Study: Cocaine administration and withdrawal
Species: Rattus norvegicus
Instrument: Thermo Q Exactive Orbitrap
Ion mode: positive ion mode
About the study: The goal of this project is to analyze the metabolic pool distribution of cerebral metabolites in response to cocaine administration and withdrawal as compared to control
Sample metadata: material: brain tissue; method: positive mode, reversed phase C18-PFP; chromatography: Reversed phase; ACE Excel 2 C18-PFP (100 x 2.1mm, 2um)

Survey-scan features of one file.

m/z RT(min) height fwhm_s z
354.2 5.16 1.5e5 2 1
324.4 5.16 1.7e6 2 1
323.3 5.16 2.2e5 2 -
346.3 5.16 1.9e5 2 1
332.1 5.18 5.3e5 2 1
337.2 5.18 3.1e5 2 1
612.3 5.19 1.7e5 2 1
426.2 5.20 1.7e5 1 1
341.9 5.20 1.7e5 2 -
378.2 5.26 1.3e7 2 1
361.0 5.26 4.9e6 2 1
383.3 5.26 1.8e6 2 1
329.9 5.26 3.1e5 2 1
334.1 5.27 2.6e5 2 -
279.1 5.28 3.6e5 3 1
272.0 5.28 2.0e5 2 -
301.2 5.28 1.6e5 3 1
198.9 5.31 2.2e5 7 -
87.1 5.34 5.6e5 14 -
290.1 5.34 1.9e5 3 1
102.2 5.34 3.5e5 7 -
450.2 5.39 1.6e7 2 1
433.1 5.39 6.5e6 2 1
455.4 5.39 4.0e6 2 1
492.1 5.39 1.9e5 2 1
394.1 5.47 3.7e5 2 1
399.4 5.47 1.7e5 2 1
522.3 5.48 1.5e7 2 1
505.1 5.48 4.1e6 2 1
527.4 5.48 3.7e6 2 1
281.3 5.48 1.8e5 2 1
564.1 5.49 1.7e5 2 1
370.2 5.50 3.7e5 2 1
346.1 5.54 1.5e5 3 1
396.1 5.56 6.8e5 2 1
401.4 5.56 2.4e5 2 1
594.3 5.58 1.0e7 2 1
599.6 5.58 2.4e6 2 1
577.2 5.58 1.8e6 2 1
480.3 5.58 2.9e5 2 1
320.2 5.58 2.1e5 2 1
325.3 5.58 1.5e5 2 1
372.1 5.58 3.0e5 2 1
576.5 5.58 2.9e5 2 -
638.3 5.63 1.6e5 8 -
666.4 5.66 4.9e6 2 1
671.6 5.66 1.8e6 2 1
649.2 5.66 6.0e5 2 1
348.1 5.68 3.8e5 2 1
353.4 5.68 1.7e5 2 1
322.2 5.69 2.0e5 2 1
327.3 5.69 1.8e5 2 1
734.7 5.71 1.5e5 2 -
374.1 5.71 8.7e5 2 1
379.4 5.71 3.0e5 2 1
348.2 5.73 1.6e5 2 1
738.4 5.76 1.3e6 2 1
378.3 5.76 3.9e5 2 -
743.7 5.76 2.3e5 2 1
96.4 5.76 1.7e5 2 -
160.9 5.81 1.9e5 24 -
810.4 5.86 2.6e5 2 1
414.4 5.86 2.2e5 2 -
391.1 5.89 1.8e5 2 1
413.4 5.89 1.5e5 2 -
388.0 5.90 2.3e5 2 1
381.3 5.90 2.3e5 2 1
376.1 5.91 7.1e5 2 1
738.8 5.91 2.8e5 2 1
198.8 5.95 2.2e5 4 -
417.4 5.97 6.3e5 2 1
811.0 5.98 7.8e6 2 1
454.0 5.98 4.4e5 3 1
495.9 5.98 2.0e5 3 -
410.3 5.98 1.8e5 4 -
805.2 5.98 2.2e7 2 -
806.8 5.98 7.7e6 2 1
620.6 5.98 6.5e5 3 -
265.0 5.98 1.8e5 2 -
395.2 5.99 1.2e7 3 1
411.6 5.99 1.1e6 3 -
621.4 5.99 6.0e5 2 1
802.8 5.99 3.8e5 3 -
819.1 5.99 3.4e5 2 1
818.3 5.99 3.1e5 2 -
619.2 5.99 3.1e5 3 -
820.7 5.99 2.5e5 2 -
624.3 6.00 2.6e6 2 1
623.4 6.00 2.3e6 2 -
896.8 6.00 2.3e5 2 1
426.2 6.00 1.7e5 3 -
898.9 6.00 1.7e5 1 -
826.1 6.00 1.5e5 3 -
503.2 6.00 3.6e5 2 1
505.3 6.00 2.3e5 2 1
688.3 6.00 2.2e5 3 -
427.2 6.00 1.8e5 2 -
507.3 6.00 1.7e5 2 1
207.8 6.02 2.2e5 4 -
204.8 6.02 8.9e5 4 -
332.7 6.02 2.3e5 4 -
206.7 6.03 5.5e5 4 -
177.0 6.03 4.2e5 4 -
174.9 6.04 6.9e5 4 -
328.8 6.04 4.8e5 4 -
330.8 6.04 4.5e5 4 1
161.0 6.04 3.3e5 2 -
282.7 6.04 2.7e5 4 -
204.1 6.04 2.5e5 3 -
256.8 6.04 2.4e5 3 1
288.7 6.04 1.6e5 4 -
200.8 6.04 1.6e5 8 -
173.0 6.04 1.2e6 4 -
326.7 6.04 5.0e5 4 -
208.7 6.04 3.9e5 4 -
329.9 6.04 2.3e5 4 -
206.0 6.04 2.0e5 4 -
176.1 6.04 1.9e5 4 -
268.7 6.04 1.8e5 3 1
288.2 6.04 1.7e5 2 -
870.5 6.15 2.1e5 13 1
186.9 6.22 3.1e5 8 -
87.2 6.26 3.2e5 7 -
181.1 6.26 6.5e5 6 -
173.0 6.26 3.6e5 3 -
212.6 6.26 2.2e5 2 -
153.1 6.26 1.9e5 5 -
196.8 6.27 4.6e5 9 -
164.9 6.27 4.1e5 8 1
139.1 6.27 3.4e5 5 -
198.9 6.27 3.2e5 19 1
180.3 6.28 2.4e5 11 -
125.1 6.29 2.2e5 6 1
195.2 6.29 3.8e5 2 -
182.0 6.30 3.7e5 5 1
195.8 6.31 2.0e6 9 -
96.1 6.31 2.6e5 5 -
96.9 6.36 1.4e6 14 1
195.2 6.42 2.0e5 14 -
209.8 6.44 1.8e5 31 -
